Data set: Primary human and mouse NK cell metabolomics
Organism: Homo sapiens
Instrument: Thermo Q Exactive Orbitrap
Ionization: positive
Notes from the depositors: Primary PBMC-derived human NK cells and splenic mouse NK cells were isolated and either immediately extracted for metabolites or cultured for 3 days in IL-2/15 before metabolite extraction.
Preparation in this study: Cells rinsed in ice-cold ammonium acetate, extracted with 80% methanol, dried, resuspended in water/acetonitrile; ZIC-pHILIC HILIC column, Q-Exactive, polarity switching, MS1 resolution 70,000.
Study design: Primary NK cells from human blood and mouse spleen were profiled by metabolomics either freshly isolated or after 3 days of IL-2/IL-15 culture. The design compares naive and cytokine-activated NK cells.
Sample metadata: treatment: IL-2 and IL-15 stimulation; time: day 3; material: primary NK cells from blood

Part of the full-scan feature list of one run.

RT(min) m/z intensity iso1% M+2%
1.74 282.279 5.7e6 16 -
1.74 734.568 4.2e6 41 10
1.74 387.180 4.0e6 23 -
1.74 558.318 2.9e6 28 -
1.74 706.537 2.0e6 42 11
1.74 768.589 2.0e6 50 29
1.74 554.287 1.5e6 - -
1.74 756.552 1.5e6 49 -
1.74 280.263 1.4e6 - -
1.74 647.644 1.3e6 - -
1.74 556.303 1.3e6 27 -
1.74 308.294 1.0e6 - -
1.74 84.285 9.0e5 - -
1.74 404.206 8.7e5 - -
1.74 296.258 8.5e5 - -
1.74 221.153 8.4e5 - -
1.74 678.469 8.2e5 35 -
1.74 90.066 8.0e5 - -
1.74 836.614 8.0e5 58 -
1.74 284.294 7.8e5 - -
1.74 256.263 7.2e5 - -
1.74 746.568 6.7e5 54 26
1.74 84.509 6.7e5 - -
1.74 730.537 6.0e5 44 -
1.74 313.143 5.8e5 - -
1.74 838.630 5.8e5 37 14
1.74 744.589 5.4e5 40 -
1.74 87.399 5.2e5 - -
1.74 87.063 5.0e5 - -
1.74 105.070 4.7e5 - -
1.74 718.573 4.4e5 50 -
1.74 720.552 4.3e5 - -
1.74 389.268 4.0e5 - -
1.74 744.552 3.7e5 37 -
1.74 163.075 3.7e5 - -
1.74 90.177 3.7e5 - -
1.74 680.448 3.7e5 - -
1.74 84.396 3.7e5 - -
1.74 772.583 3.3e5 52 -
1.74 212.201 3.2e5 - -
1.74 81.394 3.1e5 - -
1.74 664.526 3.0e5 - -
1.74 712.526 2.9e5 - -
1.74 340.357 2.9e5 - -
1.74 87.287 2.3e5 - -
1.74 263.236 2.2e5 - -
1.74 774.598 2.0e5 - -
1.74 183.138 1.9e5 - -
1.74 149.096 1.9e5 - -
1.74 720.587 1.9e5 - -
1.74 816.570 1.8e5 - -
1.74 718.537 1.7e5 - -
1.74 242.211 1.7e5 - -
1.74 184.065 1.6e5 - -
1.74 277.216 1.5e5 - -
1.74 137.096 1.4e5 - -
1.74 86.950 1.3e5 - -
1.79 195.101 3.8e6 - -
1.79 703.574 3.7e6 42 11
1.79 251.127 3.0e6 - -
1.79 650.438 1.5e6 41 -
1.79 622.407 1.4e6 33 -
1.79 235.133 1.3e6 - -
1.79 594.376 1.1e6 32 -
1.79 746.604 1.0e6 45 11
1.79 331.204 9.9e5 - -
1.79 149.060 9.4e5 - -
1.79 572.334 8.6e5 - -
1.79 243.183 8.6e5 - -
1.79 164.083 8.3e5 - -
1.79 219.138 8.2e5 - -
1.79 701.558 7.2e5 44 -
1.79 638.402 7.0e5 23 -
1.79 307.310 7.0e5 - -
1.79 666.433 6.1e5 - -
1.79 675.542 5.9e5 39 -
1.79 205.122 5.0e5 - -
1.79 184.073 4.9e5 - -
1.79 636.423 4.4e5 - -
1.79 796.583 4.4e5 - -
1.79 283.117 4.1e5 - -
1.79 295.226 3.4e5 - -
1.79 624.387 3.4e5 - -
1.79 214.180 3.1e5 - -
1.79 276.195 3.1e5 - -
1.79 84.620 3.0e5 - -
1.79 508.303 2.9e5 - -
1.79 314.341 2.8e5 - -
1.79 822.634 2.5e5 - -
1.79 331.248 2.4e5 - -
1.79 87.511 2.4e5 - -
1.79 123.081 2.4e5 - -
1.79 135.080 2.3e5 - -
1.79 772.619 2.1e5 - -
1.79 689.558 2.1e5 - -
1.79 78.174 1.7e5 - -
1.79 81.618 1.7e5 - -
1.79 165.091 1.6e5 - -
1.79 313.237 1.6e5 - -
1.79 207.138 1.4e5 - -
1.84 233.117 3.0e6 - -
1.84 179.106 1.1e6 - -
1.84 482.323 1.0e6 - -
1.84 163.112 8.9e5 - -
1.84 502.292 7.9e5 - -
1.84 524.336 6.3e5 - -
1.84 610.371 5.8e5 - -
1.84 608.391 4.4e5 - -
1.84 650.399 2.9e5 - -
1.84 217.107 2.1e5 - -
1.84 628.382 2.1e5 - -
1.84 584.356 1.8e5 - -
1.84 780.589 1.3e5 - -
1.89 496.339 3.8e7 27 4
1.89 524.370 2.3e7 29 5
1.89 522.355 5.6e6 28 -
1.89 520.339 2.1e6 - -
1.89 163.133 1.8e6 - -
1.89 544.339 8.2e5 - -
1.89 123.117 5.6e5 - -
1.89 546.354 5.1e5 - -
1.89 518.320 4.0e5 - -
1.89 731.605 2.2e5 41 -
1.89 369.383 1.8e5 - -
1.89 169.086 1.6e5 - -
1.89 240.195 1.6e5 - -
1.94 482.360 1.1e6 - -
1.94 171.149 8.7e5 - -
1.94 273.090 3.8e5 - -
1.94 172.133 3.3e5 - -
1.94 151.112 2.3e5 - -
1.94 155.106 2.1e5 - -
1.94 813.679 2.1e5 59 -
1.94 194.117 1.4e5 - -
1.94 180.102 1.3e5 - -
1.99 280.238 1.1e6 - -
1.99 212.164 7.8e5 - -
1.99 156.138 5.9e5 - -
1.99 240.232 3.5e5 - -
1.99 135.101 3.1e5 - -
1.99 239.139 2.9e5 - -
1.99 169.122 1.8e5 - -
1.99 167.107 1.5e5 - -
2.04 170.117 5.0e5 - -
2.04 195.123 4.9e5 - -
2.04 195.087 2.3e5 - -
2.10 171.113 1.2e6 8 -
2.10 214.090 8.0e5 7 -
2.10 263.081 6.6e5 16 -
2.10 194.084 2.2e5 - -
2.10 104.071 2.2e5 - -
2.10 399.129 1.9e5 - -
2.10 398.878 1.8e5 63 -
2.10 212.084 1.4e5 - -
2.15 114.091 1.4e7 6 -
2.15 250.050 2.2e5 - -
2.21 160.075 5.6e5 - -
2.26 181.026 1.5e5 - -
2.32 100.076 1.5e5 - -
2.37 298.096 2.1e5 10 -
2.48 355.063 2.2e6 21 4
2.59 284.330 4.6e5 20 2
2.59 123.050 1.7e5 - -
2.64 123.055 2.4e7 7 -
2.64 167.092 7.5e5 6 -
2.64 113.116 3.2e5 - -
2.64 83.061 2.0e5 - -
2.64 124.052 1.9e5 8 -
2.69 144.982 5.6e5 - -
2.69 146.980 2.5e5 - -
2.91 202.180 3.7e5 10 -
2.91 246.169 1.8e5 13 -
2.96 97.076 1.9e6 - -
2.96 152.070 1.6e6 8 -
3.02 170.081 8.5e6 9 -
3.02 134.060 2.8e5 9 -
3.02 121.040 1.8e5 7 -
3.02 118.086 1.4e5 - -
3.02 168.065 1.3e5 9 16
3.13 98.080 3.8e5 - -
3.35 171.149 1.1e6 10 -
3.35 113.116 3.1e5 - -
3.40 268.103 5.2e5 11 -
3.46 222.084 1.5e6 8 1
3.46 127.087 1.4e5 - -
3.51 183.076 1.7e6 9 1
3.51 200.103 7.2e5 9 -
3.51 155.081 3.4e5 8 -
3.51 134.027 1.5e5 5 -
3.56 136.062 3.0e5 5 -
3.62 242.099 2.1e5 11 -
3.73 103.054 1.7e5 - -
3.78 113.116 2.8e5 - -
3.84 114.066 2.0e6 4 -
3.84 103.054 6.4e5 - -
3.84 118.086 1.5e5 - -
3.89 220.118 1.8e6 10 1
3.94 131.049 2.5e5 - -
3.99 328.138 3.7e5 17 -
3.99 210.050 2.7e5 11 -
